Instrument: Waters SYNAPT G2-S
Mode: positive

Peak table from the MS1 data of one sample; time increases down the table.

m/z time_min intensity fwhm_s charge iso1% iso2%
553.369 12.30 8.0e5 13 1 29 14
760.584 12.30 5.0e3 54 1 55 -
786.601 12.30 3.9e3 45 - - -
734.568 12.30 1.7e3 49 1 55 -
811.367 12.30 1.7e3 37 - - -
663.453 12.38 3.7e5 21 - - -
764.523 12.38 5.7e3 17 - - -
721.506 12.38 3.0e3 21 - - -
791.552 12.38 1.8e3 52 - - -
795.393 12.38 1.5e3 25 - - -
251.046 12.38 1.2e3 36 - - -
630.618 12.44 1.1e5 17 1 40 10
670.611 12.44 6.8e4 17 1 45 -
686.584 12.44 3.6e4 17 1 42 19
648.628 12.44 2.9e4 17 1 47 -
612.607 12.44 4.6e3 17 - - -
772.524 12.44 1.2e3 25 - - -
761.567 12.52 3.5e3 12 - - -
604.603 12.58 2.9e5 17 1 40 8
644.595 12.58 1.7e5 17 1 41 8
660.569 12.58 7.8e4 17 1 44 -
622.613 12.58 5.5e4 17 1 44 -
264.269 12.58 1.5e4 20 1 19 -
586.592 12.58 1.0e4 17 - - -
661.517 12.58 5.2e3 17 - - -
123.092 12.58 1.9e3 245 - - -
282.279 12.58 1.5e3 29 - - -
269.226 12.64 4.8e3 15 - - -
671.557 12.64 2.0e3 24 1 45 -
111.092 12.64 1.2e3 215 - - -
687.531 12.72 4.2e3 41 1 42 -
779.556 12.72 1.3e3 17 - - -
199.180 12.77 2.1e3 58 - - -
354.285 12.77 1.9e3 144 - - -
780.569 12.77 1.1e3 37 - - -
787.589 12.86 6.5e3 17 1 45 25
813.601 12.86 2.8e3 17 1 60 -
827.639 12.86 2.0e3 29 - - -
771.611 12.86 1.8e3 25 - - -
139.123 12.86 1.7e3 240 - - -
808.581 12.86 1.5e3 57 - - -
174.128 12.92 1.5e3 240 - - -
849.578 13.00 3.9e3 16 - - -
350.254 13.00 2.2e3 54 - - -
828.647 13.00 1.9e3 38 - - -
365.136 13.00 1.7e3 54 1 27 -
677.513 13.00 1.2e3 25 - - -
315.177 13.00 1.1e3 58 - - -
279.093 13.06 4.1e3 63 1 24 -
657.487 13.06 2.3e3 20 - - -
631.469 13.06 1.5e3 20 - - -
711.511 13.12 8.3e3 16 1 57 -
179.064 13.12 1.8e3 58 - - -
705.508 13.12 1.5e3 29 - - -
138.103 13.12 1.3e3 58 - - -
150.102 13.12 1.1e3 54 - - -
581.400 13.20 1.1e5 13 1 33 -
124.087 13.20 2.0e4 33 1 9 -
247.166 13.20 3.8e3 21 - - -
165.113 13.20 3.1e3 21 - - -
125.082 13.20 2.6e3 63 - - -
632.634 13.20 2.4e3 38 - - -
177.113 13.20 1.5e3 21 - - -
333.095 13.20 1.4e3 54 - - -
137.108 13.20 1.2e3 219 - - -
257.136 13.20 1.1e3 223 - - -
107.061 13.20 1.1e3 12 - - -
103.956 13.26 5.6e4 21 - - -
144.982 13.26 3.4e4 21 1 6 46
105.954 13.26 2.4e4 21 - - -
807.576 13.26 1.1e4 21 - - -
789.600 13.26 9.4e3 13 1 65 -
831.590 13.26 9.2e3 17 - - -
217.105 13.26 4.9e3 67 - - -
229.141 13.26 4.7e3 70 - - -
194.118 13.26 3.2e3 29 - - -
148.087 13.26 2.8e3 29 - - -
812.674 13.26 2.6e3 21 - - -
290.075 13.26 2.4e3 42 - - -
317.121 13.26 2.4e3 177 - - -
173.079 13.26 2.2e3 67 - - -
273.094 13.26 1.3e3 157 - - -
816.623 13.26 1.2e3 13 - - -
377.121 13.26 1.2e3 128 - - -
230.140 13.34 6.8e3 17 - - -
258.899 13.34 6.2e3 17 - - -
122.924 13.34 6.0e3 17 - - -
242.925 13.34 5.1e3 17 - - -
378.900 13.34 3.8e3 12 - - -
446.887 13.34 2.9e3 12 - - -
106.950 13.34 2.3e3 17 - - -
174.938 13.34 1.3e3 17 - - -
815.699 13.40 2.8e6 17 1 50 12
837.681 13.40 1.2e6 14 1 48 -
787.668 13.40 1.2e6 17 1 47 13
801.684 13.40 1.0e6 17 1 48 13
809.651 13.40 4.8e5 14 1 48 -
823.666 13.40 4.2e5 14 1 46 -
813.684 13.40 3.6e5 17 1 47 -
835.666 13.40 1.4e5 14 - - -
768.554 13.40 5.6e4 17 1 40 18
184.073 13.40 5.1e4 17 - - -
790.535 13.40 3.1e4 17 1 46 -
766.540 13.40 2.8e4 17 1 43 -
760.584 13.40 2.5e4 17 1 40 -
788.617 13.40 2.2e4 17 - - -
764.522 13.40 2.1e4 17 1 46 -
792.553 13.40 2.0e4 21 1 46 -
782.568 13.40 1.9e4 17 1 43 -
758.568 13.40 1.9e4 21 1 43 -
786.600 13.40 1.7e4 17 1 69 -
827.698 13.40 1.5e4 29 - - -
810.600 13.40 1.4e4 21 - - -
744.553 13.40 1.3e4 17 1 51 30
773.653 13.40 1.3e4 17 - - -
627.534 13.40 1.2e4 12 - - -
831.686 13.40 1.0e4 14 - - -
740.521 13.40 9.5e3 17 1 67 -
774.600 13.40 8.8e3 17 - - -
784.581 13.40 7.9e3 17 - - -
785.651 13.40 7.1e3 17 - - -
716.523 13.40 6.8e3 12 - - -
623.503 13.40 4.9e3 12 - - -
603.533 13.40 4.2e3 21 - - -
743.541 13.40 3.1e3 14 - - -
575.503 13.40 2.9e3 12 - - -
614.624 13.40 2.1e3 21 - - -
139.988 13.49 5.8e4 12 - - -
100.957 13.49 3.1e4 16 - - -
435.312 13.49 2.2e4 12 - - -
141.983 13.49 2.1e4 16 - - -
122.964 13.49 2.0e4 12 - - -
426.815 13.49 1.3e4 16 - - -
399.348 13.49 1.0e4 16 2 44 -
182.962 13.49 8.6e3 21 - - -
385.333 13.49 8.0e3 21 2 43 -
583.324 13.49 6.5e3 25 1 32 -
341.305 13.49 5.5e3 12 - - -
392.341 13.49 4.9e3 16 2 49 -
143.959 13.49 3.4e3 26 - - -
565.314 13.49 2.2e3 12 - - -
398.341 13.49 1.8e3 21 - - -
586.592 13.49 1.4e3 21 - - -
113.964 13.55 7.3e4 34 - - -
141.959 13.55 2.6e4 34 - - -
241.884 13.55 1.1e4 12 1 18 -
213.889 13.55 6.1e3 12 - - -
111.968 13.55 3.9e3 29 - - -
184.885 13.55 2.3e3 12 - - -
133.064 13.55 1.3e3 24 - - -
131.930 13.61 8.1e3 16 - - -
133.928 13.61 3.5e3 16 - - -
275.888 14.02 1.2e3 56 - - -
303.884 14.02 1.1e3 56 - - -
262.857 14.08 2.1e3 48 - - -
138.990 14.08 1.4e3 72 - - -
